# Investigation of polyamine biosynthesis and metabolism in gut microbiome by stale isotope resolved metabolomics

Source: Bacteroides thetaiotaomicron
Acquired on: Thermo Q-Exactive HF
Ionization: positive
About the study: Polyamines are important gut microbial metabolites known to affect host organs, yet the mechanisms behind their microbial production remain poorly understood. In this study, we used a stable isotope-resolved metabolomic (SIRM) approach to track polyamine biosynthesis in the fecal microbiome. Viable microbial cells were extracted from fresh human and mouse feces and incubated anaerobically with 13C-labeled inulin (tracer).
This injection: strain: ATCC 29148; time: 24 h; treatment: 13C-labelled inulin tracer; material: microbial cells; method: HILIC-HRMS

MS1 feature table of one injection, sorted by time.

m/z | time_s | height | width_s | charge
395.2029 | 249 | 4.1e5 | 8 | -
224.1112 | 249 | 3.8e5 | 7 | -
258.1450 | 249 | 3.3e5 | 11 | -
614.3509 | 249 | 3.0e5 | 5 | -
427.1981 | 249 | 3.0e5 | 4 | -
231.1130 | 249 | 2.8e5 | 9 | -
474.2563 | 249 | 2.7e5 | 11 | -
446.2610 | 249 | 2.6e5 | 5 | -
511.2882 | 249 | 2.5e5 | 8 | -
431.2502 | 249 | 2.5e5 | 8 | -
585.3249 | 249 | 2.5e5 | 7 | -
404.2164 | 249 | 2.4e5 | 11 | -
377.2036 | 249 | 2.4e5 | 8 | -
426.2350 | 249 | 2.3e5 | 5 | -
417.2137 | 249 | 2.2e5 | 3 | -
176.0378 | 249 | 2.1e5 | 14 | -
200.0920 | 249 | 2.1e5 | 11 | -
279.1341 | 249 | 2.3e6 | 13 | -
329.1821 | 249 | 2.3e6 | 8 | 1
304.1327 | 249 | 1.5e6 | 7 | -
170.0813 | 249 | 1.3e6 | 8 | -
276.1554 | 249 | 1.2e6 | 9 | -
190.0865 | 249 | 1.1e6 | 10 | -
430.2294 | 249 | 8.2e5 | 8 | -
527.2831 | 249 | 6.3e5 | 6 | -
306.1665 | 249 | 5.5e5 | 9 | -
491.2503 | 249 | 5.3e5 | 8 | -
357.1771 | 249 | 4.9e5 | 7 | -
417.2345 | 249 | 4.8e5 | 10 | -
447.2450 | 249 | 3.1e5 | 11 | -
443.2255 | 249 | 3.1e5 | 10 | -
403.2187 | 249 | 3.1e5 | 12 | -
453.2459 | 249 | 2.9e5 | 7 | -
481.2291 | 249 | 2.8e5 | 4 | -
374.2034 | 249 | 2.7e5 | 10 | -
288.1555 | 249 | 2.7e5 | 13 | -
230.0848 | 249 | 2.4e5 | 4 | -
238.1075 | 249 | 2.3e5 | 10 | -
350.1715 | 249 | 2.2e5 | 8 | -
324.1455 | 249 | 2.1e5 | 8 | -
411.2235 | 249 | 2.0e5 | 5 | -
185.0923 | 250 | 2.6e6 | 7 | 1
303.1664 | 250 | 1.4e6 | 10 | -
359.1926 | 250 | 1.4e6 | 8 | -
195.0767 | 250 | 1.2e6 | 8 | -
182.0814 | 250 | 1.0e6 | 8 | -
218.0848 | 250 | 9.8e5 | 9 | -
475.2224 | 250 | 9.3e5 | 7 | 1
351.1765 | 250 | 9.0e5 | 8 | -
229.0644 | 250 | 8.8e5 | 8 | -
315.1662 | 250 | 8.1e5 | 11 | -
286.1396 | 250 | 8.1e5 | 8 | -
497.2722 | 250 | 8.0e5 | 7 | -
220.1181 | 250 | 7.4e5 | 9 | -
554.2941 | 250 | 7.2e5 | 8 | -
245.1498 | 250 | 6.6e5 | 10 | -
126.0552 | 250 | 6.1e5 | 7 | -
571.2542 | 250 | 6.0e5 | 8 | -
157.0974 | 250 | 5.8e5 | 8 | -
331.1976 | 250 | 5.4e5 | 7 | -
197.0924 | 250 | 5.3e5 | 7 | -
345.1768 | 250 | 4.5e5 | 15 | -
186.0763 | 250 | 4.4e5 | 8 | -
457.2414 | 250 | 4.1e5 | 10 | -
388.2193 | 250 | 3.3e5 | 7 | -
167.0833 | 250 | 3.2e5 | 17 | -
160.0969 | 250 | 3.2e5 | 12 | -
393.1769 | 250 | 3.2e5 | 10 | -
274.1188 | 250 | 3.0e5 | 9 | -
118.0655 | 250 | 3.0e5 | 11 | -
336.1556 | 250 | 2.9e5 | 11 | -
433.2295 | 250 | 2.9e5 | 11 | -
233.1135 | 250 | 2.8e5 | 6 | -
400.1980 | 250 | 2.7e5 | 7 | -
217.0643 | 250 | 2.4e5 | 7 | -
437.2027 | 250 | 2.3e5 | 6 | -
504.7630 | 250 | 2.3e5 | 7 | -
303.1453 | 250 | 2.2e5 | 7 | -
310.1397 | 250 | 2.2e5 | 7 | -
366.1779 | 250 | 2.1e5 | 4 | -
235.3240 | 250 | 2.1e5 | 4 | -
411.1995 | 250 | 2.1e5 | 4 | -
227.1028 | 250 | 1.4e6 | 14 | -
469.2411 | 250 | 1.0e6 | 10 | 1
229.0406 | 250 | 7.8e5 | 10 | -
131.0494 | 250 | 5.4e5 | 12 | -
128.0709 | 250 | 5.1e5 | 8 | -
251.1140 | 250 | 5.0e5 | 9 | -
158.0814 | 250 | 3.3e5 | 11 | -
343.1615 | 250 | 3.1e5 | 12 | -
213.0872 | 250 | 2.9e5 | 11 | -
654.3457 | 250 | 2.6e5 | 4 | -
575.2823 | 250 | 2.2e5 | 5 | -
248.1497 | 250 | 2.1e5 | 8 | -
570.2911 | 250 | 2.1e5 | 11 | -
293.1134 | 251 | 6.1e5 | 12 | -
316.1505 | 251 | 5.6e5 | 9 | -
204.0868 | 251 | 2.7e5 | 9 | -
230.1218 | 251 | 2.6e5 | 7 | -
538.2507 | 251 | 2.2e5 | 10 | -
230.0485 | 252 | 1.4e6 | 9 | -
276.1443 | 252 | 6.1e5 | 10 | -
360.2129 | 252 | 5.2e5 | 7 | -
504.2631 | 252 | 4.1e5 | 10 | -
310.1287 | 252 | 2.8e5 | 12 | -
107.0496 | 252 | 2.6e5 | 15 | -
166.0737 | 252 | 2.3e5 | 3 | -
576.3023 | 252 | 4.7e5 | 8 | 2
582.2874 | 252 | 4.5e5 | 8 | -
355.1613 | 252 | 3.7e5 | 14 | -
499.2513 | 252 | 3.5e5 | 8 | -
330.0600 | 252 | 3.1e5 | 7 | -
514.2875 | 252 | 3.0e5 | 7 | -
550.2514 | 252 | 2.5e5 | 7 | -
201.0872 | 253 | 2.5e6 | 8 | 1
366.1662 | 253 | 6.6e5 | 10 | -
346.1975 | 253 | 5.1e5 | 12 | -
429.2345 | 253 | 4.8e5 | 11 | -
569.2933 | 253 | 4.2e5 | 8 | -
446.2249 | 253 | 3.8e5 | 8 | -
103.0547 | 253 | 9.3e5 | 16 | -
472.2406 | 253 | 8.3e5 | 10 | -
215.1029 | 253 | 7.4e5 | 12 | -
604.2978 | 253 | 5.2e5 | 8 | 1
312.1666 | 253 | 4.4e5 | 11 | -
473.2376 | 253 | 2.3e5 | 7 | -
165.9666 | 253 | 2.2e5 | 7 | -
166.0796 | 254 | 6.0e5 | 5 | -
333.1762 | 254 | 4.4e5 | 11 | -
583.2912 | 254 | 2.0e5 | 7 | -
166.0787 | 255 | 7.1e5 | 13 | -
166.0930 | 255 | 5.6e5 | 12 | -
185.0977 | 255 | 3.5e5 | 9 | -
232.1294 | 255 | 2.1e6 | 11 | 1
369.1883 | 255 | 9.6e5 | 10 | -
239.1028 | 255 | 6.0e5 | 8 | -
390.1983 | 255 | 4.2e5 | 12 | -
364.1618 | 255 | 3.8e5 | 8 | -
149.0599 | 255 | 3.4e5 | 18 | -
272.1242 | 255 | 2.9e5 | 14 | -
405.1979 | 255 | 2.5e5 | 10 | -
260.1243 | 255 | 2.3e5 | 18 | -
166.1001 | 255 | 2.0e5 | 8 | -
373.1719 | 256 | 8.5e5 | 11 | 1
262.1398 | 256 | 7.8e5 | 10 | -
253.1296 | 256 | 7.3e5 | 12 | -
219.0977 | 256 | 4.7e5 | 16 | -
292.1295 | 256 | 4.6e5 | 13 | -
319.1404 | 256 | 4.1e5 | 11 | 1
360.1873 | 256 | 3.6e5 | 11 | -
283.1292 | 256 | 3.4e5 | 11 | -
221.0917 | 256 | 3.1e5 | 7 | -
408.1980 | 256 | 3.0e5 | 11 | -
389.2032 | 256 | 2.8e5 | 19 | -
612.2988 | 256 | 2.8e5 | 10 | -
499.2151 | 256 | 2.7e5 | 8 | -
284.1243 | 256 | 2.5e5 | 11 | -
337.1606 | 256 | 2.1e5 | 14 | -
317.1342 | 256 | 2.0e5 | 13 | -
231.0978 | 256 | 1.6e6 | 8 | 1
381.1873 | 256 | 5.0e5 | 11 | -
392.1816 | 256 | 4.2e5 | 13 | -
318.1661 | 256 | 3.7e5 | 25 | -
269.1246 | 256 | 3.2e5 | 14 | -
396.1765 | 256 | 2.5e5 | 8 | -
362.1923 | 256 | 2.0e5 | 8 | -
700.3512 | 256 | 2.0e5 | 7 | -
543.2777 | 256 | 1.9e5 | 13 | -
372.1880 | 257 | 5.0e5 | 16 | -
245.1328 | 257 | 4.2e5 | 13 | -
225.0985 | 257 | 4.1e5 | 11 | -
374.6887 | 257 | 2.9e5 | 15 | -
367.1711 | 257 | 2.5e5 | 14 | -
327.1553 | 257 | 2.5e5 | 7 | -
166.2352 | 257 | 2.5e5 | 5 | -
221.6717 | 257 | 2.0e5 | 11 | -
218.1217 | 258 | 4.5e5 | 17 | 1
445.1929 | 258 | 2.1e5 | 9 | -
132.0658 | 258 | 3.9e5 | 17 | -
155.0452 | 258 | 2.2e5 | 18 | -
162.0762 | 259 | 2.1e6 | 9 | 1
228.0980 | 259 | 1.9e6 | 10 | -
144.0657 | 259 | 1.7e6 | 10 | 1
319.1611 | 259 | 3.2e5 | 11 | -
137.0268 | 259 | 2.5e5 | 7 | -
168.0769 | 259 | 2.0e5 | 13 | -
191.1028 | 259 | 2.2e6 | 13 | 1
312.1112 | 259 | 5.3e5 | 11 | -
166.0794 | 259 | 5.1e5 | 2 | -
331.1611 | 259 | 3.7e5 | 13 | -
120.0659 | 259 | 2.9e5 | 8 | -
186.0875 | 260 | 1.2e6 | 11 | 1
485.2359 | 260 | 3.5e5 | 18 | -
358.1974 | 260 | 2.6e5 | 12 | -
84.0450 | 261 | 7.5e5 | 21 | -
312.1301 | 261 | 4.4e5 | 13 | -
375.1884 | 261 | 3.6e5 | 35 | -
304.8723 | 261 | 2.0e5 | 7 | -
332.1817 | 261 | 8.4e5 | 14 | 1
414.1984 | 261 | 1.9e5 | 18 | -
